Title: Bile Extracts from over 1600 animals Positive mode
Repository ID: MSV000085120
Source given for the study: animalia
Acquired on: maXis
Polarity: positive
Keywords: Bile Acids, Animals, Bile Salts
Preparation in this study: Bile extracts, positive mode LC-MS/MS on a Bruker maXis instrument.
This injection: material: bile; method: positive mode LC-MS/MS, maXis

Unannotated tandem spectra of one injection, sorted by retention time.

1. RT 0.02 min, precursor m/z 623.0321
<pre>
(287.947,57)
(291.938,48)
(331.954,123)
(349.963,46)
(351.958,81)
(373.971,53)
(393.969,235)
(413.975,177)
(415.971,153)
(455.985,241)
(457.990,51)
(475.997,220)
(477.989,384)
(478.992,58)
(540.007,947)
(541.005,120)
(558.017,334)
(623.032,1000)
</pre>

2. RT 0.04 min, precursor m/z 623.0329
<pre>
(289.944,85)
(291.940,52)
(329.963,48)
(331.953,141)
(333.946,50)
(351.963,106)
(393.970,234)
(413.977,173)
(415.973,170)
(455.984,216)
(457.982,84)
(475.994,298)
(477.989,378)
(478.990,73)
(540.008,1000)
(541.006,111)
(558.015,332)
(623.033,936)
</pre>

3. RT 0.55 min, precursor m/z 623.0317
<pre>
(287.952,53)
(289.943,92)
(291.936,54)
(331.952,155)
(351.960,110)
(353.957,61)
(393.970,249)
(413.974,140)
(415.974,166)
(455.990,212)
(457.984,73)
(475.992,230)
(477.989,439)
(540.007,1000)
(541.008,127)
(558.017,339)
(559.008,54)
(623.032,943)
</pre>

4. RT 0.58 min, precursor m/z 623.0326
<pre>
(204.974,61)
(289.944,110)
(292.924,58)
(331.954,178)
(333.951,58)
(351.961,118)
(353.953,69)
(393.973,237)
(413.977,173)
(415.970,156)
(455.986,200)
(457.985,78)
(475.995,247)
(477.990,451)
(540.008,1000)
(541.010,120)
(558.018,327)
(623.033,998)
</pre>

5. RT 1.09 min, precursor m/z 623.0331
<pre>
(245.940,51)
(287.949,55)
(289.941,84)
(291.937,59)
(331.956,115)
(351.958,80)
(393.968,223)
(413.980,142)
(415.970,132)
(455.989,229)
(457.978,60)
(475.993,251)
(477.989,376)
(478.988,56)
(540.005,1000)
(541.002,111)
(558.018,354)
(623.032,926)
</pre>

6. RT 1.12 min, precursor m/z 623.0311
<pre>
(287.946,50)
(289.943,78)
(290.928,61)
(329.960,62)
(331.953,89)
(351.956,79)
(393.971,182)
(413.976,134)
(415.974,165)
(455.989,210)
(457.983,62)
(475.992,240)
(477.990,350)
(540.006,1000)
(541.003,133)
(558.015,352)
(559.017,64)
(623.031,947)
</pre>

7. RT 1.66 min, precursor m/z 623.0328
<pre>
(289.944,76)
(290.930,47)
(291.937,43)
(331.954,125)
(351.961,116)
(393.970,266)
(395.967,55)
(413.975,131)
(415.974,144)
(455.985,209)
(457.982,83)
(475.990,221)
(477.989,398)
(478.977,54)
(540.007,1000)
(541.003,113)
(558.018,284)
(623.032,821)
</pre>

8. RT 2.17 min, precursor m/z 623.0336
<pre>
(287.950,70)
(289.947,64)
(290.927,53)
(291.936,51)
(331.953,145)
(351.961,70)
(393.970,209)
(395.962,49)
(413.973,142)
(415.974,156)
(455.986,217)
(457.989,87)
(475.995,200)
(477.989,339)
(540.007,990)
(541.005,106)
(558.016,320)
(623.030,1000)
</pre>

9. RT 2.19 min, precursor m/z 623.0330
<pre>
(269.936,49)
(287.949,63)
(289.944,75)
(331.952,105)
(351.957,105)
(353.954,62)
(373.966,57)
(393.969,267)
(413.976,152)
(415.979,140)
(455.984,184)
(457.984,82)
(475.994,268)
(477.991,363)
(540.006,1000)
(541.008,115)
(558.018,296)
(623.030,914)
</pre>

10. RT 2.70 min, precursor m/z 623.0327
<pre>
(289.943,125)
(291.942,61)
(331.952,128)
(351.964,102)
(373.964,53)
(393.975,240)
(413.974,194)
(415.969,149)
(455.985,203)
(457.977,82)
(475.993,239)
(477.987,362)
(478.984,57)
(540.006,1000)
(541.010,113)
(558.015,335)
(559.023,68)
(623.033,887)
</pre>

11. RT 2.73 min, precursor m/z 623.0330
<pre>
(204.974,51)
(287.947,58)
(289.944,69)
(331.957,148)
(351.958,100)
(353.954,64)
(393.971,251)
(413.975,161)
(415.975,203)
(455.988,218)
(457.984,72)
(475.992,207)
(477.987,416)
(478.985,58)
(540.009,1000)
(541.015,99)
(558.020,361)
(623.031,909)
</pre>

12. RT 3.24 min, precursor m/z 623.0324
<pre>
(125.994,60)
(289.942,75)
(290.928,56)
(331.953,148)
(351.963,103)
(353.960,80)
(393.969,260)
(395.968,59)
(413.976,176)
(415.971,152)
(455.988,216)
(457.980,62)
(475.995,229)
(477.991,402)
(540.006,1000)
(541.010,109)
(558.019,338)
(623.031,824)
</pre>

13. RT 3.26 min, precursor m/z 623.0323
<pre>
(125.995,52)
(287.951,69)
(289.941,65)
(331.955,124)
(351.955,78)
(373.961,54)
(393.970,264)
(413.977,177)
(415.973,170)
(455.987,204)
(457.979,69)
(475.992,213)
(477.992,389)
(478.984,60)
(540.006,1000)
(541.006,120)
(558.018,298)
(623.030,868)
</pre>

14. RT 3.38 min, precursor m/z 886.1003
<pre>
(225.050,52)
(265.068,1000)
(266.067,226)
(267.078,54)
(306.087,86)
(592.400,53)
(636.114,52)
(643.885,64)
(644.011,404)
(645.017,52)
(664.103,57)
(721.564,82)
(745.338,52)
</pre>

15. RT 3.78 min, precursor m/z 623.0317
<pre>
(287.948,69)
(289.945,68)
(331.953,156)
(333.948,66)
(351.961,98)
(373.962,58)
(393.971,267)
(413.976,136)
(415.974,181)
(455.987,211)
(457.985,65)
(475.992,236)
(477.991,439)
(478.979,69)
(540.006,1000)
(541.013,119)
(558.018,347)
(623.032,922)
</pre>

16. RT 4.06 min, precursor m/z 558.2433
<pre>
(147.989,51)
(159.114,50)
(171.113,42)
(183.123,41)
(208.059,51)
(212.153,44)
(242.018,53)
(317.246,47)
(394.248,45)
(460.260,46)
(520.234,101)
(521.211,57)
(522.219,66)
(523.225,72)
(538.236,58)
(555.231,55)
(556.232,53)
(558.244,1000)
</pre>

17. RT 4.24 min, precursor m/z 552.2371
<pre>
(148.004,191)
(208.072,119)
(282.015,113)
(358.252,134)
(395.263,123)
(429.220,112)
(444.137,118)
(484.225,112)
(498.198,109)
(516.180,175)
(518.149,110)
(518.207,184)
(534.218,582)
(535.221,277)
(536.080,129)
(536.161,108)
(536.232,1000)
(537.234,165)
</pre>

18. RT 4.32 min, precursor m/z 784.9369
<pre>
(208.064,109)
(337.251,231)
(338.253,60)
(462.267,912)
(463.271,267)
(464.268,75)
(480.281,241)
(481.278,78)
(498.287,146)
(499.294,72)
(502.262,91)
(516.294,274)
(517.306,123)
(520.269,271)
(521.272,93)
(538.280,1000)
(539.284,358)
(540.279,114)
</pre>

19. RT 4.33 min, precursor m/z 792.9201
<pre>
(208.065,159)
(337.244,160)
(462.266,1000)
(463.269,280)
(464.268,97)
(480.275,270)
(481.278,60)
(498.286,146)
(500.215,141)
(501.228,40)
(516.301,158)
(517.298,76)
(518.226,61)
(520.263,64)
(536.236,53)
(538.284,201)
(560.263,109)
(561.266,45)
</pre>

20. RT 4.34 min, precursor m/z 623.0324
<pre>
(125.993,60)
(287.946,55)
(289.944,99)
(291.941,51)
(331.955,161)
(351.961,84)
(353.957,53)
(393.969,239)
(413.976,148)
(415.971,132)
(455.986,222)
(457.981,74)
(475.996,250)
(477.989,430)
(540.005,1000)
(541.008,129)
(558.015,350)
(623.030,916)
</pre>

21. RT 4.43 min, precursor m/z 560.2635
<pre>
(157.045,51)
(159.124,110)
(161.136,67)
(203.179,52)
(208.069,53)
(236.129,53)
(242.013,58)
(263.198,51)
(314.180,64)
(337.247,80)
(427.251,51)
(481.250,53)
(524.250,85)
(536.232,69)
(554.230,51)
(557.238,52)
(558.220,84)
(560.267,1000)
</pre>

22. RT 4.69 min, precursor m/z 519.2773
<pre>
(126.026,69)
(148.007,593)
(175.146,76)
(201.165,153)
(208.065,121)
(215.180,83)
(243.215,53)
(302.140,59)
(321.256,54)
(339.267,135)
(464.281,717)
(465.281,247)
(466.281,87)
(486.261,1000)
(487.265,96)
(502.232,336)
(503.232,78)
(504.272,209)
</pre>

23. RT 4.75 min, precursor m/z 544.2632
<pre>
(240.981,30)
(299.084,33)
(322.257,36)
(339.252,34)
(366.310,31)
(462.263,30)
(493.989,29)
(502.229,61)
(508.242,36)
(518.177,37)
(524.235,53)
(526.258,81)
(527.244,67)
(538.231,35)
(538.260,38)
(542.175,32)
(542.224,53)
(544.269,1000)
</pre>

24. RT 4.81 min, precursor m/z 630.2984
<pre>
(104.117,40)
(159.122,55)
(187.156,38)
(201.162,43)
(241.096,38)
(253.193,38)
(381.321,39)
(398.312,38)
(538.256,1000)
(539.186,43)
(539.250,242)
(540.253,120)
(541.251,40)
(542.248,39)
(556.202,49)
(556.267,322)
(557.191,37)
(557.243,68)
</pre>

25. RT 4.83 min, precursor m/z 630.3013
<pre>
(126.027,63)
(223.065,67)
(285.006,62)
(299.058,70)
(373.075,70)
(399.284,78)
(464.271,56)
(520.256,54)
(538.253,1000)
(539.244,343)
(540.259,119)
(556.126,96)
(556.237,154)
(556.272,245)
(557.258,176)
(571.276,56)
(579.277,62)
(607.301,55)
</pre>

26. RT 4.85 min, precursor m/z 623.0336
<pre>
(289.942,57)
(291.938,65)
(331.952,103)
(351.960,91)
(373.962,63)
(391.974,47)
(393.969,199)
(413.972,110)
(415.973,140)
(455.984,196)
(457.982,87)
(475.995,201)
(477.990,349)
(540.006,1000)
(541.008,95)
(558.016,294)
(559.021,48)
(623.032,822)
</pre>

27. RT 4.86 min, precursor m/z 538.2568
<pre>
(126.015,180)
(137.025,219)
(148.008,693)
(173.136,358)
(208.069,192)
(209.115,321)
(236.159,197)
(279.033,187)
(293.232,178)
(361.205,246)
(401.347,231)
(459.305,273)
(484.239,455)
(502.208,197)
(502.248,372)
(503.233,268)
(518.254,195)
(520.237,1000)
</pre>

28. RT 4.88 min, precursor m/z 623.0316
<pre>
(204.977,50)
(331.950,92)
(333.947,54)
(351.960,112)
(353.955,52)
(373.963,62)
(393.968,217)
(413.978,175)
(415.974,122)
(455.989,203)
(457.981,77)
(475.993,183)
(477.987,354)
(478.988,53)
(540.005,1000)
(541.002,139)
(558.016,360)
(623.032,979)
</pre>

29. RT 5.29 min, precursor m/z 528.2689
<pre>
(108.015,28)
(173.107,25)
(186.831,29)
(232.091,24)
(246.155,27)
(337.164,26)
(528.269,1000)
</pre>

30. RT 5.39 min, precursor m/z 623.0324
<pre>
(125.995,91)
(289.944,99)
(290.931,77)
(291.943,73)
(309.954,74)
(331.954,118)
(351.967,84)
(393.971,216)
(395.969,77)
(413.978,150)
(415.975,212)
(455.983,255)
(475.994,233)
(477.987,387)
(540.006,1000)
(541.010,141)
(558.018,343)
(623.031,982)
</pre>

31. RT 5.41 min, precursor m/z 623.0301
<pre>
(287.948,71)
(289.944,80)
(331.956,186)
(351.959,84)
(353.958,63)
(373.972,69)
(393.971,268)
(413.976,149)
(415.973,188)
(455.983,191)
(457.987,59)
(475.993,201)
(477.990,433)
(478.985,68)
(540.007,1000)
(541.009,135)
(558.021,308)
(623.032,822)
</pre>

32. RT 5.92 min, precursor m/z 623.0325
<pre>
(248.983,57)
(269.939,61)
(289.939,55)
(329.959,59)
(331.954,148)
(351.966,73)
(373.963,66)
(393.969,186)
(413.977,180)
(415.971,138)
(455.986,217)
(457.987,71)
(475.988,223)
(477.989,361)
(540.005,1000)
(541.007,108)
(558.018,371)
(623.033,814)
</pre>

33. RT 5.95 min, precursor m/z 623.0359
<pre>
(125.996,70)
(245.937,58)
(269.938,62)
(289.945,66)
(331.953,155)
(351.964,95)
(393.967,235)
(395.967,64)
(413.976,179)
(415.971,178)
(455.988,260)
(457.982,64)
(475.994,233)
(477.991,435)
(540.006,1000)
(541.011,138)
(558.021,395)
(623.032,941)
</pre>

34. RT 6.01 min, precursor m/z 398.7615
<pre>
(135.121,76)
(163.015,110)
(166.073,56)
(181.031,74)
(184.074,143)
(204.083,63)
(260.955,54)
(289.994,53)
(313.190,63)
(319.176,86)
(319.203,77)
(320.183,91)
(331.217,61)
(337.203,1000)
(338.209,265)
(339.206,114)
(355.212,212)
(360.207,82)
</pre>

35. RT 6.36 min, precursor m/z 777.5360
<pre>
(105.081,92)
(146.985,608)
(184.077,867)
(186.139,91)
(198.066,111)
(478.318,299)
(502.264,98)
(502.293,123)
(502.332,231)
(524.315,103)
(575.501,228)
(576.505,164)
(597.389,98)
(597.486,1000)
(598.489,311)
(638.673,83)
(721.488,664)
(722.481,388)
</pre>

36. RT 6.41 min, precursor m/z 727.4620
<pre>
(184.073,189)
(199.096,29)
(239.251,23)
(291.232,35)
(337.156,26)
(390.088,25)
(478.318,23)
(544.284,23)
(725.466,23)
(727.460,1000)
</pre>

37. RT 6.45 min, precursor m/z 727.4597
<pre>
(104.113,44)
(184.053,58)
(184.077,212)
(199.102,39)
(221.137,44)
(247.161,36)
(292.237,38)
(337.255,33)
(478.329,59)
(503.294,44)
(727.462,1000)
</pre>

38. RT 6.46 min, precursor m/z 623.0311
<pre>
(289.946,93)
(290.931,99)
(331.952,130)
(351.962,121)
(373.973,63)
(393.972,238)
(395.964,67)
(413.977,187)
(415.976,177)
(455.991,170)
(457.984,84)
(475.990,243)
(477.990,379)
(478.994,109)
(540.003,922)
(541.005,120)
(558.017,393)
(623.027,1000)
</pre>

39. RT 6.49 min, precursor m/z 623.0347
<pre>
(289.943,89)
(329.959,75)
(331.951,155)
(351.963,106)
(373.967,58)
(393.968,219)
(395.964,78)
(413.976,193)
(415.967,159)
(455.988,177)
(457.992,86)
(475.995,217)
(477.989,366)
(478.981,57)
(540.005,1000)
(541.010,121)
(558.020,298)
(623.032,898)
</pre>

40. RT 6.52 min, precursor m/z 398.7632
<pre>
(125.004,72)
(163.019,165)
(181.028,37)
(184.072,107)
(216.978,41)
(264.259,28)
(319.202,162)
(331.213,113)
(335.175,29)
(337.021,28)
(337.208,1000)
(338.208,194)
(339.209,49)
(341.203,31)
(355.210,154)
(360.202,63)
(361.226,57)
(362.220,36)
</pre>

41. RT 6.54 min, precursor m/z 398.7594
<pre>
(125.004,116)
(162.977,34)
(163.017,179)
(167.024,46)
(184.073,150)
(185.071,37)
(216.969,36)
(266.976,35)
(319.188,145)
(331.176,47)
(331.218,124)
(337.203,1000)
(338.209,307)
(339.208,87)
(349.225,40)
(355.211,228)
(356.224,42)
(357.229,37)
</pre>

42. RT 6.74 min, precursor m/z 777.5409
<pre>
(146.985,765)
(164.999,82)
(184.031,86)
(184.075,917)
(263.240,85)
(478.337,76)
(479.336,80)
(502.322,82)
(502.362,103)
(503.326,143)
(575.450,99)
(575.498,297)
(576.510,79)
(597.488,890)
(598.488,170)
(721.478,1000)
(722.442,204)
(722.491,163)
</pre>

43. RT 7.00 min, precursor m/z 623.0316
<pre>
(289.933,93)
(290.929,54)
(291.942,67)
(331.951,148)
(333.949,66)
(351.961,65)
(393.972,210)
(413.982,138)
(415.972,172)
(455.990,234)
(457.991,93)
(475.993,225)
(477.992,379)
(478.981,58)
(540.006,1000)
(541.012,92)
(558.012,298)
(623.031,837)
</pre>

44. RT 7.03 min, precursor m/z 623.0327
<pre>
(245.944,63)
(287.950,66)
(289.944,85)
(331.956,96)
(351.955,145)
(373.972,71)
(393.971,233)
(413.973,184)
(415.969,145)
(455.990,135)
(457.976,55)
(475.995,222)
(477.994,310)
(478.972,59)
(540.007,890)
(541.008,207)
(558.014,342)
(623.033,1000)
</pre>

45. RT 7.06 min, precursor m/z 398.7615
<pre>
(125.003,42)
(163.020,88)
(184.075,146)
(185.083,57)
(264.194,38)
(264.269,105)
(283.269,39)
(313.201,83)
(319.197,154)
(331.216,200)
(335.189,50)
(337.202,1000)
(338.172,91)
(338.205,194)
(355.176,53)
(355.222,169)
(360.226,58)
(378.236,43)
</pre>

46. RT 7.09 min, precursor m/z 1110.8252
<pre>
(104.110,61)
(146.986,160)
(184.072,156)
(465.204,54)
(575.514,106)
(597.483,146)
(598.475,73)
(721.368,47)
(721.470,255)
(722.418,59)
(722.480,88)
(723.437,66)
(780.338,51)
(780.452,194)
(780.556,1000)
(781.548,446)
(782.468,57)
(782.547,91)
</pre>

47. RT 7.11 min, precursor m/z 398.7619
<pre>
(163.018,131)
(181.034,45)
(184.047,86)
(184.076,177)
(216.982,53)
(264.270,62)
(313.201,92)
(319.195,180)
(320.198,44)
(331.215,81)
(337.133,55)
(337.201,1000)
(338.211,192)
(341.195,49)
(355.180,66)
(355.215,168)
(356.202,47)
(360.230,75)
</pre>

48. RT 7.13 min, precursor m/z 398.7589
<pre>
(125.006,40)
(163.019,203)
(184.047,30)
(184.074,160)
(185.084,35)
(264.266,83)
(283.259,36)
(295.202,50)
(313.207,35)
(319.149,40)
(319.196,167)
(331.216,99)
(337.203,1000)
(338.206,152)
(339.222,29)
(355.220,148)
(357.221,32)
(360.215,97)
</pre>

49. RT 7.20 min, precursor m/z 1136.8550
<pre>
(146.983,143)
(164.988,36)
(184.072,101)
(575.489,57)
(576.508,31)
(597.359,37)
(597.485,156)
(598.440,26)
(598.487,88)
(721.481,381)
(722.341,26)
(722.487,103)
(723.490,40)
(758.524,48)
(780.379,54)
(780.552,1000)
(781.554,491)
(782.547,125)
</pre>

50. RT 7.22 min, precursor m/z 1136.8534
<pre>
(146.988,84)
(184.066,148)
(575.463,40)
(575.496,74)
(597.478,171)
(598.390,43)
(598.491,48)
(721.475,363)
(722.477,174)
(758.569,44)
(780.393,117)
(780.550,1000)
(780.828,40)
(781.448,48)
(781.550,526)
(782.542,134)
(782.579,130)
(783.561,75)
</pre>

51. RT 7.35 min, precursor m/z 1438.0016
<pre>
(575.498,32)
(721.402,41)
(721.475,104)
(722.460,42)
(722.492,57)
(758.562,39)
(778.539,50)
(780.326,29)
(780.402,68)
(780.552,1000)
(781.388,44)
(781.444,75)
(781.554,393)
(782.542,96)
(783.541,47)
(796.530,28)
(806.573,51)
(830.589,28)
</pre>

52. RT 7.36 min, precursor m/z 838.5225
<pre>
(146.983,345)
(184.053,208)
(184.076,1000)
(575.485,169)
(597.450,145)
(597.487,289)
(598.491,129)
(652.596,133)
(653.606,144)
(654.615,89)
(655.561,92)
(721.455,252)
(776.563,92)
(778.518,92)
(780.552,498)
(781.547,261)
(835.671,104)
(836.673,94)
</pre>

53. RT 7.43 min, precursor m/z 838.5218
<pre>
(146.986,708)
(184.078,1000)
(262.047,165)
(575.499,128)
(597.483,190)
(598.479,136)
(652.594,254)
(653.596,216)
(721.440,200)
(721.484,301)
(723.488,137)
(776.594,241)
(777.587,130)
(778.615,122)
(780.558,546)
(781.553,306)
(782.611,140)
(835.669,282)
</pre>

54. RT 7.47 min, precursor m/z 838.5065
<pre>
(146.984,324)
(184.076,1000)
(575.484,87)
(597.461,151)
(597.494,191)
(652.521,111)
(652.599,174)
(653.597,247)
(654.603,110)
(721.488,192)
(722.496,93)
(776.535,107)
(776.586,196)
(778.591,159)
(780.469,89)
(780.556,430)
(781.563,356)
(835.661,99)
</pre>

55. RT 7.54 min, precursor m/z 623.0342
<pre>
(291.943,70)
(331.954,219)
(333.950,71)
(393.968,162)
(413.978,167)
(415.975,184)
(416.953,74)
(455.987,209)
(457.988,72)
(475.995,195)
(477.988,468)
(478.984,84)
(493.999,74)
(540.004,912)
(540.997,143)
(557.936,77)
(558.020,291)
(623.029,1000)
</pre>

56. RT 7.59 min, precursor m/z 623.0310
<pre>
(248.980,73)
(289.945,118)
(331.954,225)
(351.958,100)
(352.951,81)
(353.956,95)
(393.967,383)
(413.979,190)
(415.975,202)
(455.987,220)
(457.984,99)
(475.994,393)
(477.990,501)
(539.902,95)
(540.007,963)
(541.008,145)
(558.020,308)
(623.031,1000)
</pre>

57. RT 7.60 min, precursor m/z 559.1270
<pre>
(223.067,37)
(225.045,61)
(264.254,38)
(301.051,128)
(559.132,1000)
</pre>

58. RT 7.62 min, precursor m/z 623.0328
<pre>
(125.997,75)
(289.944,95)
(291.939,70)
(331.956,145)
(351.946,84)
(393.962,218)
(413.979,253)
(415.966,150)
(455.988,207)
(457.975,73)
(476.000,252)
(477.940,99)
(477.989,290)
(493.985,66)
(540.007,1000)
(541.006,114)
(558.015,298)
(623.031,910)
</pre>

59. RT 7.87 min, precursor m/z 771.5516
<pre>
(119.090,37)
(120.970,36)
(125.008,26)
(146.984,59)
(184.075,1000)
(185.077,69)
(203.178,38)
(332.300,26)
(341.302,176)
(342.300,35)
(597.471,21)
(603.555,21)
(627.537,140)
(628.542,90)
(629.552,149)
(630.552,57)
(721.467,24)
(768.578,24)
</pre>

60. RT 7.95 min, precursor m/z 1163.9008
<pre>
(146.977,157)
(184.075,649)
(185.080,84)
(597.452,121)
(598.521,78)
(603.488,55)
(721.472,265)
(722.466,96)
(722.501,132)
(758.560,99)
(759.550,75)
(780.385,71)
(780.555,1000)
(781.538,483)
(782.573,167)
(806.566,68)
(810.663,65)
(835.665,67)
</pre>
